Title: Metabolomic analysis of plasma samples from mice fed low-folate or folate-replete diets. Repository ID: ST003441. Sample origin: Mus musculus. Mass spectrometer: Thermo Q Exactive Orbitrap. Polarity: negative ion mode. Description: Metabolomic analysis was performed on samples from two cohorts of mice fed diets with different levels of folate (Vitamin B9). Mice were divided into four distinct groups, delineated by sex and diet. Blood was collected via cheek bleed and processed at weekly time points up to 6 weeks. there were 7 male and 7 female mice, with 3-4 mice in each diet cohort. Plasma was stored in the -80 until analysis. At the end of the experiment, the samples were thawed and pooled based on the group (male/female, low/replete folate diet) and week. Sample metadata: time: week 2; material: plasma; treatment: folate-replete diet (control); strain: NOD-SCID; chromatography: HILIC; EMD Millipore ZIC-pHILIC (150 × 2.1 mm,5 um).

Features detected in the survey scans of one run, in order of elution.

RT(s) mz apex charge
437 250.923 1.0e5 -
437 364.982 9.7e4 -
437 152.987 5.7e4 -
437 152.024 5.2e4 -
437 114.902 4.5e4 -
437 262.029 4.0e4 -
437 153.093 3.8e4 -
437 293.998 3.4e4 -
438 294.994 1.1e5 -
438 179.021 6.3e4 -
438 355.099 3.8e4 -
439 298.914 9.2e4 -
439 122.968 6.9e4 -
439 138.860 4.8e4 -
439 228.932 4.7e4 -
439 140.978 4.0e4 -
439 470.010 4.0e4 -
439 269.078 3.7e4 -
440 162.961 6.3e4 -
440 304.068 5.8e4 -
440 184.962 3.6e4 -
441 207.831 2.2e5 -
441 181.037 1.4e5 -
441 165.077 1.4e5 -
441 319.068 6.3e4 -
441 253.117 5.7e4 -
441 204.914 5.0e4 -
443 188.940 5.9e4 -
443 79.957 5.6e4 -
444 282.085 3.1e5 1
444 632.176 2.0e5 -
445 227.104 7.4e4 -
445 280.903 5.9e4 -
445 377.143 4.6e4 -
445 174.978 4.4e4 -
445 364.085 3.8e4 -
446 187.098 2.5e5 -
446 326.962 2.2e5 -
446 404.939 1.6e5 -
446 300.040 1.5e5 -
446 345.024 9.3e4 -
446 325.145 6.8e4 -
446 376.137 4.1e4 -
446 216.088 4.1e4 -
446 197.013 3.9e4 -
447 139.007 4.7e5 -
447 220.937 5.9e4 -
447 175.073 4.7e4 -
449 223.799 3.9e5 -
449 251.102 1.8e5 -
449 298.094 6.0e4 -
449 276.109 5.8e4 -
449 227.093 5.4e4 -
449 294.036 5.3e4 -
449 119.067 5.2e4 -
449 260.013 4.9e4 -
449 154.049 3.9e4 -
449 244.120 3.8e4 -
450 288.022 2.0e5 -
450 215.104 9.4e4 -
450 257.116 8.8e4 -
450 300.073 5.5e4 -
450 280.029 4.7e4 -
450 395.968 3.6e4 -
450 403.138 3.4e4 -
451 966.912 1.4e5 -
451 310.130 8.5e4 -
452 243.088 6.7e4 -
452 156.067 5.1e4 -
452 114.052 4.9e4 -
452 132.067 4.3e4 -
452 219.171 3.5e4 -
453 967.022 1.1e5 -
453 184.062 5.0e4 -
453 242.104 4.5e4 -
454 402.135 1.6e5 -
454 215.141 6.4e4 -
454 317.113 5.2e4 -
454 429.200 3.6e4 -
456 870.219 8.1e4 -
456 369.111 6.8e4 -
456 869.417 4.7e4 -
457 966.355 2.7e5 -
457 249.008 2.6e5 -
457 966.244 1.2e5 3
458 242.042 2.1e5 -
458 151.062 2.1e5 -
458 258.015 5.5e4 -
458 386.183 5.4e4 -
458 306.077 4.4e4 -
459 966.800 1.9e5 -
459 869.619 1.2e5 2
459 218.023 1.1e5 -
459 333.013 7.5e4 -
459 421.080 7.2e4 -
459 159.030 6.9e4 -
459 413.137 6.4e4 -
459 111.020 6.2e4 -
460 269.115 3.4e5 1
460 405.105 2.3e5 -
460 869.819 1.8e5 -
460 354.084 8.7e4 -
460 796.245 6.4e4 -
460 392.147 6.2e4 -
460 213.077 4.6e4 -
460 270.998 4.3e4 -
460 384.001 4.1e4 -
460 858.528 3.9e4 -
460 431.107 3.7e4 -
460 180.005 3.5e4 -
462 232.925 3.9e5 -
462 163.040 2.8e5 1
462 217.120 2.0e5 1
462 401.183 2.0e5 -
462 119.050 1.4e5 -
462 594.212 1.3e5 1
462 271.094 9.6e4 -
462 586.180 9.5e4 1
462 269.000 9.5e4 -
462 172.071 7.0e4 -
462 372.095 5.8e4 -
462 361.141 5.3e4 -
462 336.022 4.8e4 -
462 427.087 4.3e4 -
462 805.268 3.8e4 -
463 189.091 3.7e5 -
463 399.097 2.6e5 1
463 966.467 2.3e5 -
463 403.178 1.4e5 -
463 409.125 1.4e5 -
463 415.132 1.2e5 -
463 302.136 8.1e4 -
463 362.019 7.1e4 -
463 342.168 6.6e4 -
463 604.239 6.3e4 -
463 861.556 3.9e4 -
463 371.169 3.7e4 -
463 264.055 3.6e4 -
463 319.068 3.4e4 -
464 966.689 2.3e5 -
464 432.010 1.5e5 1
464 292.892 1.3e5 -
464 869.919 1.3e5 -
464 795.242 1.1e5 -
464 414.000 1.1e5 -
464 330.997 5.5e4 -
464 406.903 4.7e4 -
464 883.540 4.5e4 -
464 401.158 4.3e4 -
464 406.109 4.3e4 -
464 302.056 4.1e4 -
464 210.078 4.1e4 -
464 342.136 4.1e4 -
464 228.050 4.0e4 -
464 265.074 3.9e4 -
464 238.987 3.6e4 -
465 208.993 2.5e5 -
465 142.999 2.1e5 -
465 119.035 1.6e5 -
465 870.019 1.3e5 -
465 304.982 7.9e4 -
465 285.975 6.8e4 -
465 207.997 6.7e4 -
465 253.020 6.4e4 -
465 364.949 5.0e4 -
465 236.025 4.1e4 -
465 442.037 3.9e4 -
465 190.085 3.8e4 -
465 521.945 3.8e4 -
465 363.057 3.7e4 -
465 192.099 3.5e4 -
465 221.119 3.5e4 -
466 212.076 2.5e5 -
466 286.971 2.3e5 -
466 869.719 1.4e5 -
466 342.044 9.0e4 -
466 155.002 7.0e4 -
466 461.978 4.3e4 -
466 276.800 3.7e4 -
466 213.187 3.5e4 -
467 966.132 8.4e4 1
467 308.014 6.6e4 -
467 231.088 3.6e4 -
469 324.073 2.6e5 1
469 360.124 2.5e5 1
469 217.109 8.4e4 -
469 201.077 7.7e4 -
469 869.519 6.9e4 -
469 252.069 6.2e4 -
470 276.932 9.1e4 -
470 88.041 5.7e4 -
471 215.093 8.2e4 -
471 328.156 3.7e4 -
473 289.105 1.9e5 1
473 341.173 1.2e5 -
473 304.081 3.8e4 -
473 96.985 3.8e4 -
475 326.063 4.3e4 -
475 283.069 4.0e4 -
475 135.045 3.8e4 -
476 216.088 1.1e5 -
476 159.078 4.9e4 -
476 363.155 4.1e4 -
476 160.098 4.1e4 -
476 351.200 3.4e4 -
477 101.025 3.7e5 -
477 222.099 2.1e5 -
477 246.099 5.4e4 -
477 327.160 4.4e4 -
478 158.119 7.1e4 -
478 141.017 5.3e4 -
478 290.068 5.0e4 -
478 225.056 4.2e4 -
478 112.988 3.8e4 -
478 246.982 3.6e4 -
479 216.100 1.3e5 -
479 83.014 4.3e4 -
480 236.060 4.1e4 -
482 343.115 5.4e4 -
482 259.076 4.7e4 -
482 416.081 4.5e4 -
482 132.067 4.1e4 -
483 242.115 2.9e5 1
483 140.072 1.2e5 -
483 94.984 3.5e4 -
484 299.069 8.2e4 -
484 360.012 7.8e4 -
484 438.985 5.7e4 -
484 175.073 4.5e4 -
484 253.093 4.0e4 -
485 361.008 3.3e5 1
485 283.030 1.8e5 -
485 367.106 1.1e5 -
485 305.082 3.8e4 -
486 301.105 1.4e5 -
486 177.077 8.0e4 -
486 225.089 7.2e4 -
486 310.903 6.5e4 -
486 282.034 5.2e4 -
486 159.067 4.9e4 -
486 116.960 4.1e4 -
486 239.104 3.7e4 -
486 306.102 3.4e4 -
488 251.078 2.6e5 1
488 215.033 7.3e4 -
488 140.978 3.9e4 -
488 968.469 3.7e4 -
489 132.031 2.7e5 -
489 201.125 6.7e4 -
489 137.987 6.5e4 -
489 358.881 6.4e4 -
489 276.055 6.3e4 -
489 188.940 6.0e4 -
489 320.896 4.3e4 -
489 312.012 4.0e4 -
489 206.031 3.8e4 -
489 175.025 3.7e4 -
490 342.121 1.2e5 -
490 194.940 8.6e4 -
490 162.961 8.3e4 -
490 203.093 5.0e4 -
490 347.059 4.7e4 -
490 162.041 3.7e4 -
491 102.056 1.2e5 -
491 220.083 1.2e5 -
491 206.047 1.1e5 -
491 146.083 7.9e4 -
491 90.971 7.6e4 -
491 195.075 7.0e4 -
491 114.020 5.9e4 -
491 204.914 4.7e4 -
492 298.914 9.2e4 -
492 159.041 6.3e4 -
492 261.150 5.0e4 -
492 190.036 4.0e4 -
494 175.062 1.5e5 -
494 204.031 7.1e4 -
494 187.062 6.3e4 -
494 344.103 5.6e4 -
494 94.983 5.4e4 -
494 228.932 5.0e4 -
494 171.078 4.8e4 -
494 100.041 4.0e4 -
495 338.005 3.0e5 1
495 186.021 8.0e4 -
495 166.035 6.7e4 -
495 986.581 6.2e4 -
495 351.068 5.8e4 -
495 242.068 4.2e4 -
495 415.982 4.0e4 -
495 170.053 3.4e4 -
496 96.978 1.5e5 -
496 111.020 1.2e5 -
496 264.920 7.2e4 -
496 266.918 6.4e4 -
496 375.128 4.2e4 -
497 287.053 3.4e5 -
497 806.927 7.5e4 -
497 229.072 6.0e4 -
497 966.910 5.7e4 -
497 396.972 5.2e4 -
498 359.099 6.5e4 -
498 255.954 5.4e4 -
498 214.073 5.1e4 -
498 160.062 3.5e4 -
498 205.072 3.4e4 -
499 173.082 1.6e5 -
499 133.015 6.5e4 -
499 341.148 4.3e4 -
499 228.088 3.4e4 -
501 195.051 3.4e5 -
501 888.122 1.3e5 -
501 359.049 9.8e4 -
501 152.996 7.3e4 -
501 987.247 4.8e4 -
501 267.097 4.6e4 -
501 354.050 4.5e4 -
501 221.183 4.2e4 -
501 379.015 4.1e4 -
501 243.019 3.8e4 -
501 444.961 3.7e4 -
501 305.082 3.6e4 -
502 357.032 3.8e5 1
502 168.019 3.7e5 1
502 166.014 2.6e5 -
502 80.917 2.0e5 -
502 182.032 1.5e5 -
502 249.782 1.3e5 -
502 124.015 1.3e5 -
502 251.780 1.1e5 -
502 888.422 9.0e4 -
502 338.052 7.9e4 -
502 378.110 7.8e4 -
502 247.784 7.7e4 -
502 986.468 7.2e4 -
502 807.565 6.4e4 -
502 329.125 6.0e4 -
502 413.144 5.3e4 -
502 165.006 5.3e4 -
502 807.654 5.3e4 -
502 201.052 4.8e4 -
502 204.977 4.7e4 -
502 400.092 4.2e4 -
502 396.168 3.6e4 -
503 211.002 2.0e5 -
503 887.722 1.7e5 -
503 331.054 1.2e5 -
503 258.783 9.8e4 -
503 739.681 7.4e4 -
503 807.474 6.4e4 -
503 346.081 5.8e4 -
503 260.781 5.6e4 -
503 256.785 5.3e4 -
503 379.031 4.5e4 -
504 167.852 3.6e5 -
504 220.767 2.5e5 -
504 267.748 2.0e5 -
504 347.048 1.7e5 -
504 171.848 1.7e5 -
504 103.004 1.6e5 -
504 887.822 1.6e5 -
504 333.070 1.6e5 -
504 413.072 1.4e5 -
504 888.023 1.4e5 -
504 265.750 1.2e5 -
504 807.292 1.1e5 -
504 226.761 9.9e4 -
504 369.030 5.4e4 -
504 207.051 4.9e4 -
504 347.085 4.0e4 -
504 345.070 3.8e4 -
505 303.059 4.6e5 1
505 163.025 4.2e5 -
505 224.763 3.9e5 -
505 181.072 3.5e5 -
505 368.125 1.6e5 -
505 269.746 1.6e5 -
505 325.041 1.5e5 -
505 807.110 1.1e5 -
505 327.058 8.9e4 -
505 739.933 8.3e4 -
505 308.707 7.4e4 -
505 739.849 7.0e4 -
505 306.707 5.5e4 -
505 308.996 5.4e4 -
505 299.013 4.1e4 -
505 386.973 4.0e4 -
505 363.023 3.9e4 -
507 248.946 2.7e5 -
507 334.992 2.1e5 -
507 97.004 1.8e5 -
507 332.126 1.4e5 1
507 337.064 1.4e5 -
507 309.064 1.2e5 -
507 807.019 1.1e5 -
507 179.019 1.0e5 -
507 324.099 9.7e4 -
507 191.057 8.0e4 -
507 394.959 7.6e4 -
507 352.656 7.3e4 -
